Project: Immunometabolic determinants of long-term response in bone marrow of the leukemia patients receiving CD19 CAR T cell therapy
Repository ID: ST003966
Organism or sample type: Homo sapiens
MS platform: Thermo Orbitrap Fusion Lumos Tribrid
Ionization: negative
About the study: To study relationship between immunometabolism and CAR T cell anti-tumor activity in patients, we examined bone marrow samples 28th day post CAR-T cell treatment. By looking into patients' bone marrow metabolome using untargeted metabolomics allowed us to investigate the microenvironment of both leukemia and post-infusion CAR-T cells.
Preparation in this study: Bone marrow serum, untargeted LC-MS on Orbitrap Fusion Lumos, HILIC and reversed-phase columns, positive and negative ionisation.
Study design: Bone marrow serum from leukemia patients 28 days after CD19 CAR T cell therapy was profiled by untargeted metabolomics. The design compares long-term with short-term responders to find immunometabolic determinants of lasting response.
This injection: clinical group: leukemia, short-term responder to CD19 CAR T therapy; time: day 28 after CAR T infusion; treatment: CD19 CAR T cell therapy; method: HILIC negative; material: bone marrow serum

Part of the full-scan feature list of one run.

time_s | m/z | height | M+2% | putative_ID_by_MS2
62 | 517.390 | 5.9e6 | - |
62 | 421.333 | 5.8e6 | - |
62 | 519.406 | 5.6e6 | - |
62 | 378.084 | 4.3e6 | - |
62 | 213.113 | 3.8e6 | - |
62 | 419.317 | 3.7e6 | - |
62 | 443.317 | 3.6e6 | - |
62 | 567.463 | 3.3e6 | - |
62 | 453.359 | 2.8e6 | - |
62 | 449.328 | 2.7e6 | - |
62 | 341.197 | 2.5e6 | - |
62 | 417.302 | 2.4e6 | - |
62 | 431.317 | 2.3e6 | - |
62 | 239.093 | 2.1e6 | - |
62 | 545.422 | 1.6e6 | - |
62 | 589.448 | 1.6e6 | - |
62 | 407.317 | 1.5e6 | - |
62 | 405.301 | 1.5e6 | - |
63 | 156.012 | 1.7e7 | - | C6H6NO2S-
63 | 391.286 | 1.5e7 | - |
63 | 463.343 | 1.5e7 | - |
63 | 537.416 | 1.4e7 | - |
63 | 293.176 | 1.0e7 | - |
63 | 591.464 | 7.7e6 | - |
63 | 511.401 | 7.5e6 | - |
63 | 489.359 | 5.1e6 | - |
63 | 461.328 | 4.8e6 | - |
63 | 435.312 | 4.5e6 | - |
63 | 144.045 | 3.6e6 | - |
63 | 509.385 | 3.5e6 | - |
63 | 483.369 | 3.4e6 | - |
63 | 481.354 | 3.1e6 | - |
63 | 535.401 | 3.0e6 | - |
63 | 393.301 | 2.6e6 | - |
63 | 479.338 | 2.6e6 | - |
63 | 515.374 | 2.5e6 | - |
63 | 507.369 | 2.4e6 | - |
63 | 409.296 | 2.3e6 | - |
63 | 565.448 | 2.3e6 | - |
63 | 121.030 | 2.0e6 | - |
63 | 453.323 | 1.8e6 | - |
63 | 533.385 | 1.8e6 | - |
63 | 327.291 | 1.7e6 | - |
63 | 407.281 | 1.6e6 | - |
63 | 309.171 | 1.6e6 | - |
63 | 423.312 | 1.5e6 | - |
63 | 487.343 | 1.3e6 | - |
63 | 284.085 | 9.3e7 | - |
63 | 382.068 | 1.7e7 | - |
63 | 229.997 | 1.3e7 | - |
63 | 271.228 | 8.7e6 | - |
63 | 336.108 | 8.0e6 | - |
63 | 224.064 | 4.0e6 | - |
63 | 110.036 | 4.0e6 | - |
63 | 311.223 | 3.7e6 | - |
63 | 313.239 | 3.3e6 | - |
63 | 236.105 | 2.6e6 | - |
63 | 221.155 | 2.1e6 | - |
63 | 315.254 | 1.9e6 | - |
63 | 126.905 | 1.9e6 | - |
63 | 277.144 | 1.8e6 | - |
63 | 242.176 | 1.3e6 | - |
64 | 344.096 | 6.2e6 | - |
64 | 364.103 | 5.7e6 | - |
64 | 424.124 | 2.4e6 | - |
64 | 73.029 | 1.3e6 | - |
65 | 157.901 | 2.5e6 | - |
66 | 89.024 | 3.5e6 | - | C3H5O3-
70 | 100.934 | 4.2e6 | - |
70 | 582.378 | 4.1e6 | 7 | LPC 18:0, C26H54NO7P [M+CH3COO]-
70 | 130.944 | 2.6e6 | - |
70 | 115.921 | 1.9e6 | - |
71 | 554.347 | 3.8e6 | 4 |
71 | 580.363 | 2.3e6 | - | C26H52NO7P [M+CH3COO]-
71 | 141.017 | 1.6e6 | - |
71 | 258.044 | 1.5e6 | - |
71 | 578.347 | 1.3e6 | - |
73 | 297.243 | 1.4e6 | - |
73 | 254.982 | 5.0e6 | 4 | C6H7O9S-
74 | 266.018 | 1.3e6 | - |
75 | 112.986 | 1.5e7 | - |
77 | 557.458 | 2.1e6 | - |
77 | 495.406 | 1.6e6 | - | C30H55O5-
77 | 383.154 | 1.3e6 | - |
78 | 112.986 | 1.6e7 | - |
78 | 583.257 | 1.1e7 | 8 |
78 | 359.208 | 4.8e6 | - | C18H31O7-
78 | 218.997 | 1.8e6 | - |
79 | 425.364 | 3.9e6 | - |
79 | 449.364 | 2.9e6 | - |
79 | 521.421 | 1.7e6 | - |
79 | 575.469 | 1.6e6 | - |
79 | 573.453 | 1.5e6 | - |
79 | 493.390 | 2.0e6 | - | C30H53O5-
80 | 421.333 | 1.5e6 | - |
80 | 595.495 | 5.3e6 | 9 | C36H67O6-
80 | 447.348 | 5.0e6 | - | C28H47O4-
80 | 539.432 | 4.6e6 | 8 | C32H59O6-
81 | 294.055 | 4.6e8 | 4 | C12H12N3O4S-
81 | 198.023 | 2.3e7 | 5 | C8H8NO3S-
81 | 445.333 | 1.1e7 | - |
81 | 593.480 | 6.4e6 | - | C36H65O6-
81 | 465.359 | 5.5e6 | - | C28H49O5-
81 | 589.119 | 2.9e6 | 11 | C24H25N6O8S2-
81 | 134.061 | 2.2e6 | - |
81 | 408.049 | 1.6e6 | - |
81 | 357.051 | 2.5e7 | 3 | C12H13N4O7S-
81 | 467.375 | 9.2e6 | - |
81 | 391.286 | 4.1e6 | - |
81 | 491.375 | 2.3e6 | - | C30H51O5-
81 | 437.328 | 2.2e6 | - |
81 | 110.958 | 1.6e6 | - |
81 | 443.317 | 1.5e6 | - |
82 | 463.343 | 3.5e6 | - |
82 | 519.406 | 1.8e6 | - |
82 | 591.464 | 1.7e6 | - |
83 | 365.270 | 3.9e6 | - |
83 | 293.176 | 7.0e6 | - |
83 | 517.390 | 2.5e6 | - | C32H53O5-
83 | 236.105 | 2.0e6 | - |
83 | 511.401 | 1.7e6 | - |
83 | 221.155 | 1.6e6 | - |
84 | 137.024 | 2.9e6 | - | C7H5O3-
84 | 165.092 | 2.0e6 | - | C10H13O2-
84 | 315.254 | 1.9e6 | - | C18H35O4-
84 | 537.416 | 9.7e6 | - | C32H57O6-
84 | 311.223 | 4.4e6 | - |
84 | 313.239 | 3.2e6 | - | C18H33O4-
84 | 171.012 | 2.2e6 | - |
84 | 238.078 | 2.0e6 | - |
84 | 297.244 | 1.3e6 | - |
85 | 489.359 | 2.6e6 | - |
85 | 171.103 | 1.9e6 | - |
85 | 439.343 | 1.8e6 | - |
85 | 299.259 | 1.3e6 | - |
85 | 268.040 | 4.7e6 | - | C10H10N3O4S-
85 | 263.129 | 4.0e6 | - |
85 | 182.046 | 2.4e6 | - |
85 | 481.354 | 2.2e6 | - |
85 | 241.181 | 2.2e6 | - |
85 | 441.359 | 2.1e6 | - |
85 | 483.370 | 2.1e6 | - |
85 | 485.385 | 1.8e6 | - |
85 | 339.254 | 1.6e6 | - |
85 | 535.401 | 1.5e6 | - |
85 | 183.103 | 1.5e6 | - |
85 | 277.144 | 1.3e6 | - |
86 | 364.103 | 1.6e7 | - |
86 | 271.228 | 7.3e6 | - | C16H31O3-
86 | 267.124 | 3.0e6 | 18 | C14H19O5-
86 | 431.317 | 1.5e6 | - |
86 | 239.165 | 1.3e6 | - |
87 | 254.061 | 5.1e6 | - |
87 | 298.087 | 4.7e6 | - | C12H16N3O4S-
87 | 389.270 | 3.5e6 | - |
87 | 361.083 | 1.5e6 | - |
87 | 249.113 | 1.3e6 | - |
88 | 373.046 | 3.5e6 | 4 | C12H13N4O8S-
88 | 161.914 | 1.4e6 | - |
89 | 185.093 | 1.0e7 | - | C8H13N2O3-
89 | 167.083 | 2.2e6 | - | C8H11N2O2-
89 | 213.044 | 1.3e6 | - |
90 | 146.966 | 1.5e6 | - |
90 | 242.176 | 2.0e6 | - | C13H24NO3-
91 | 185.039 | 7.1e6 | 4 |
91 | 157.042 | 3.2e6 | - |
93 | 380.098 | 1.1e7 | - |
96 | 112.986 | 1.1e7 | - |
96 | 451.307 | 4.0e6 | - |
96 | 187.134 | 1.3e6 | - |
97 | 391.286 | 2.1e7 | 4 |
97 | 224.062 | 2.2e6 | - |
99 | 185.093 | 6.0e6 | - | C8H13N2O3-
99 | 167.083 | 1.3e6 | - |
104 | 158.061 | 1.7e6 | - |
107 | 310.050 | 3.9e7 | 4 | C12H12N3O5S-
107 | 198.023 | 2.2e6 | 5 | C8H8NO3S-
108 | 112.986 | 1.1e7 | - |
109 | 173.037 | 1.2e7 | 1 | C6H6FN2O3-
109 | 129.011 | 4.5e6 | - | C4H3FN2O2 [M-H]-
109 | 144.045 | 3.2e6 | - | C9H6NO-
112 | 157.042 | 3.2e6 | - |
112 | 151.051 | 1.7e6 | - | C7H7N2O2-
113 | 112.986 | 1.1e7 | - |
118 | 121.029 | 1.7e6 | - |
118 | 112.986 | 1.1e7 | - |
119 | 112.986 | 1.0e7 | - |
119 | 223.134 | 1.5e6 | - |
121 | 267.124 | 1.1e7 | 2 | C14H19O5-
121 | 222.992 | 2.4e6 | - | C6H7O7S-
122 | 130.059 | 4.3e6 | - |
123 | 129.056 | 6.4e7 | 1 |
124 | 281.101 | 1.5e6 | - |
125 | 112.986 | 1.1e7 | - |
126 | 112.986 | 1.2e7 | - |
129 | 115.040 | 6.2e6 | - |
134 | 115.040 | 1.2e7 | - |
134 | 134.895 | 1.7e6 | - |
134 | 287.994 | 2.2e7 | 2 |
134 | 80.917 | 3.7e6 | - |
135 | 112.986 | 1.3e7 | - |
135 | 159.939 | 1.6e6 | - |
136 | 158.939 | 1.4e7 | 1 |
136 | 112.986 | 1.2e7 | - |
138 | 78.919 | 1.5e7 | - |
138 | 293.176 | 9.0e6 | 2 |
138 | 311.169 | 8.4e6 | - | C17H27O3S-
138 | 297.153 | 3.2e6 | 6 | C16H25O3S-
138 | 554.347 | 2.6e6 | - |
138 | 236.105 | 2.6e6 | - |
138 | 221.155 | 2.1e6 | - | C14H21O2-
138 | 242.176 | 2.0e6 | - | C13H24NO3-
138 | 172.958 | 1.7e6 | - |
139 | 116.928 | 1.8e7 | - |
139 | 325.184 | 6.5e6 | 4 |
139 | 89.024 | 4.1e6 | - | C3H5O3-
139 | 339.200 | 3.2e6 | - |
139 | 117.929 | 2.2e6 | - |
139 | 119.017 | 1.4e6 | - |
139 | 309.171 | 1.3e6 | 8 |
140 | 283.264 | 1.2e7 | 2 |
140 | 115.040 | 2.7e7 | 1 |
140 | 224.062 | 5.9e6 | - |
141 | 116.043 | 1.6e6 | - |
146 | 221.067 | 1.7e6 | - | C8H13O7-
147 | 80.917 | 7.1e7 | - |
147 | 78.919 | 6.4e7 | - |
150 | 89.024 | 3.0e6 | - | C3H5O3-
151 | 116.928 | 1.1e7 | - |
151 | 80.917 | 5.2e7 | - |
153 | 180.842 | 7.6e6 | - |
153 | 178.844 | 7.4e6 | - |
154 | 239.093 | 2.5e6 | - | C12H15O5-
156 | 258.965 | 1.3e6 | - |
159 | 116.929 | 7.8e6 | - |
159 | 89.025 | 2.6e6 | - | C3H5O3-
162 | 112.986 | 1.1e7 | - |
171 | 112.986 | 1.1e7 | - |
171 | 89.024 | 3.3e6 | - | C3H5O3-
171 | 113.024 | 2.9e6 | - |
171 | 131.035 | 2.1e6 | - |
173 | 87.009 | 1.8e6 | - | C3H3O3-
175 | 99.045 | 2.0e6 | - | C5H7O2-
187 | 116.929 | 5.2e6 | - |
188 | 131.071 | 2.5e6 | - | C6H11O3-
189 | 165.056 | 2.0e6 | - | 3-phenyllactic acid, C9H10O3 [M-H]-
196 | 112.986 | 1.0e7 | - |
197 | 116.929 | 6.4e6 | - |
203 | 112.986 | 1.1e7 | - |
204 | 117.056 | 3.3e6 | - |
206 | 267.108 | 5.5e6 | - | C10H19O8-
206 | 101.024 | 2.0e6 | - | C4H5O3-
207 | 257.078 | 1.6e6 | - | C10H13N2O6-
208 | 117.056 | 5.1e6 | - |
210 | 112.986 | 1.1e7 | - |
215 | 112.986 | 1.1e7 | - |
218 | 112.986 | 1.1e7 | - |
220 | 116.929 | 9.6e6 | - |
224 | 112.986 | 1.1e7 | - |
229 | 116.929 | 9.3e6 | - |
230 | 122.084 | 2.8e6 | - |
234 | 112.986 | 1.1e7 | - |
234 | 116.929 | 8.7e6 | - |
234 | 112.052 | 3.5e6 | - |
238 | 112.986 | 1.1e7 | - |
238 | 87.009 | 2.4e6 | - | C3H3O3-
239 | 116.929 | 8.6e6 | - |
240 | 87.009 | 3.7e6 | - | C3H3O3-
243 | 117.056 | 1.4e7 | - |
243 | 116.929 | 8.9e6 | - |
247 | 112.052 | 2.8e7 | - |
248 | 361.125 | 1.3e6 | - |
252 | 112.052 | 3.0e7 | - |
253 | 243.062 | 2.2e7 | - | C9H11N2O6-
257 | 331.078 | 6.7e6 | 2 |
257 | 306.058 | 2.1e6 | 3 | C9H12N3O9-
258 | 112.052 | 3.2e7 | - |
258 | 279.039 | 2.9e6 | 32 |
259 | 245.078 | 7.7e6 | - | C9H13N2O6-
261 | 333.094 | 1.7e6 | - |
262 | 112.052 | 1.7e7 | - |
268 | 135.031 | 1.8e7 | - | C5H3N4O-
268 | 112.986 | 1.2e7 | - |
271 | 204.067 | 1.6e6 | - | Indolelactic acid, C11H11NO3 [M-H]-
277 | 112.986 | 1.1e7 | - |
283 | 87.009 | 2.3e7 | - | C3H3O3-
284 | 582.342 | 3.5e6 | - |
296 | 578.347 | 3.0e6 | - |
296 | 582.378 | 2.4e6 | - | LPC 18:0, C26H54NO7P [M+CH3COO]-
296 | 580.362 | 2.2e6 | - |
296 | 141.017 | 1.9e6 | - | C4H6NaO4-
300 | 554.346 | 1.4e7 | 6 | C26H53NO9P-
301 | 481.313 | 1.3e6 | - |
301 | 87.009 | 2.5e6 | - | C3H3O3-
304 | 480.310 | 5.2e6 | - | C23H47NO7P-
310 | 73.029 | 1.7e6 | - |
313 | 73.030 | 1.6e6 | - |
316 | 311.140 | 3.1e6 | 2 | C18H19N2O3-
317 | 353.161 | 1.8e7 | 3 | C18H25O7-
317 | 761.582 | 1.4e6 | 10 |
320 | 476.279 | 1.3e6 | - | LPE 18:2, C23H44NO7P [M-H]-
322 | 199.038 | 1.6e6 | 33 | C6H12ClO5-
325 | 163.061 | 6.4e6 | - | C6H11O5-
326 | 223.082 | 3.2e7 | 2 |
326 | 277.156 | 1.4e6 | - |
327 | 602.347 | 2.9e6 | - |
327 | 582.378 | 1.6e7 | 7 |
327 | 508.341 | 4.4e6 | 4 |
327 | 604.362 | 1.6e6 | 10 |
328 | 580.362 | 1.1e7 | - |
328 | 506.325 | 2.9e6 | - |
330 | 578.347 | 1.6e7 | - |
330 | 504.310 | 4.0e6 | - | C25H47NO7P-
330 | 267.109 | 1.6e6 | 2 | C10H19O8-
330 | 554.347 | 7.9e7 | 6 | C26H53NO9P-
330 | 480.310 | 2.8e7 | 4 |
330 | 109.041 | 2.1e6 | - | C5H5N2O-
331 | 552.331 | 2.6e6 | - |
331 | 478.294 | 2.4e6 | - | LPE 18:1, C23H46NO7P [M-H]-
331 | 436.284 | 1.3e6 | - | C21H43NO6P-
332 | 540.368 | 1.3e6 | - |
332 | 151.026 | 9.1e6 | 1 |
332 | 476.279 | 2.7e6 | - | LPE 18:2, C23H44NO7P [M-H]-
332 | 526.316 | 2.0e6 | 17 |
333 | 452.279 | 1.9e6 | - |
334 | 524.279 | 1.5e6 | - | LPE 22:6, C27H44NO7P [M-H]-
334 | 500.279 | 6.0e6 | - |
334 | 480.310 | 4.8e6 | - |
335 | 478.294 | 6.1e6 | - | LPE 18:1, C23H46NO7P [M-H]-
336 | 476.278 | 1.1e7 | - | LPE 18:2, C23H44NO7P [M-H]-
337 | 112.986 | 7.6e6 | - |
337 | 452.279 | 6.4e6 | 4 |
338 | 103.040 | 2.4e7 | - | C4H7O3-
339 | 216.034 | 1.5e6 | 4 |
340 | 103.040 | 3.1e7 | 1 | C4H7O3-
340 | 229.069 | 1.2e6 | - |
341 | 369.156 | 1.9e6 | 3 | C18H25O8-
341 | 271.999 | 1.8e6 | 2 |
341 | 104.043 | 1.5e6 | - |
343 | 254.623 | 2.0e6 | - |
344 | 116.928 | 3.4e6 | - |
344 | 224.079 | 3.2e6 | - | Acyclovir, C8H11N5O3 [M-H]-
345 | 178.051 | 1.8e6 | 15 | C9H8NO3-
346 | 448.307 | 1.0e7 | 5 |
346 | 112.986 | 7.0e6 | - |
348 | 112.986 | 5.7e6 | - |
349 | 222.135 | 1.9e6 | - |
349 | 124.991 | 1.4e6 | - |
351 | 112.986 | 6.1e6 | - |
351 | 116.928 | 3.9e6 | - |
352 | 181.051 | 6.5e6 | - | C9H9O4-
352 | 197.808 | 2.9e6 | 45 |
352 | 195.811 | 2.4e6 | - |
352 | 124.991 | 1.9e6 | 4 |
352 | 92.928 | 1.3e6 | - |
353 | 134.895 | 1.7e7 | 34 |
353 | 116.929 | 3.1e6 | - |
353 | 135.895 | 1.9e6 | 33 |
353 | 92.928 | 1.6e6 | - |
354 | 512.140 | 1.7e6 | - |
359 | 170.082 | 1.8e6 | - |
365 | 89.024 | 5.5e6 | - | C3H5O3-
366 | 112.986 | 6.9e6 | - |
367 | 89.024 | 6.0e6 | - | C3H5O3-
367 | 428.077 | 4.2e6 | 3 |
368 | 263.104 | 1.3e7 | 1 | Phenylacetylglutamine, C13H16N2O4 [M-H]-
368 | 158.939 | 1.8e6 | - |
368 | 116.928 | 2.8e6 | - |
372 | 255.822 | 1.4e6 | - |
372 | 263.104 | 4.3e6 | - | Phenylacetylglutamine, C13H16N2O4 [M-H]-
372 | 428.077 | 3.1e6 | 3 |
375 | 187.038 | 1.4e6 | 34 |
376 | 134.895 | 3.2e7 | 35 |
376 | 132.900 | 1.6e6 | - |
377 | 135.895 | 3.6e6 | 35 |
377 | 153.869 | 1.7e6 | - |
377 | 92.928 | 1.8e6 | - |
377 | 94.925 | 1.3e6 | - |
379 | 195.811 | 3.7e6 | - |
379 | 199.805 | 2.2e6 | - |
380 | 243.062 | 1.8e7 | 1 | Pseudouridine, C9H12N2O6 [M-H]-
380 | 153.031 | 1.7e6 | - | C6H5N2O3-
381 | 89.024 | 2.4e8 | 1 | C3H5O3-
381 | 243.968 | 3.7e6 | 2 |
381 | 197.808 | 4.6e6 | - |
381 | 187.042 | 3.2e6 | 1 |
381 | 221.012 | 1.5e6 | 7 | C7H9O6S-
382 | 90.027 | 9.5e6 | 1 |
383 | 89.027 | 7.4e6 | 27 | C3H5O3-
383 | 89.028 | 2.6e6 | 74 | C3H5O3-
384 | 90.027 | 6.9e6 | - |
384 | 400.096 | 1.6e6 | 3 | C16H16F2N3O7-
386 | 257.819 | 1.4e6 | - |
387 | 116.929 | 5.1e6 | - |
389 | 218.103 | 2.4e6 | - | pantothenic acid, C9H17NO5 [M-H]-
390 | 90.028 | 1.5e6 | - |
390 | 130.051 | 2.2e6 | - | C5H8NO3-
391 | 194.906 | 1.4e6 | - |
392 | 165.075 | 2.2e7 | - |
392 | 164.072 | 1.6e7 | - |
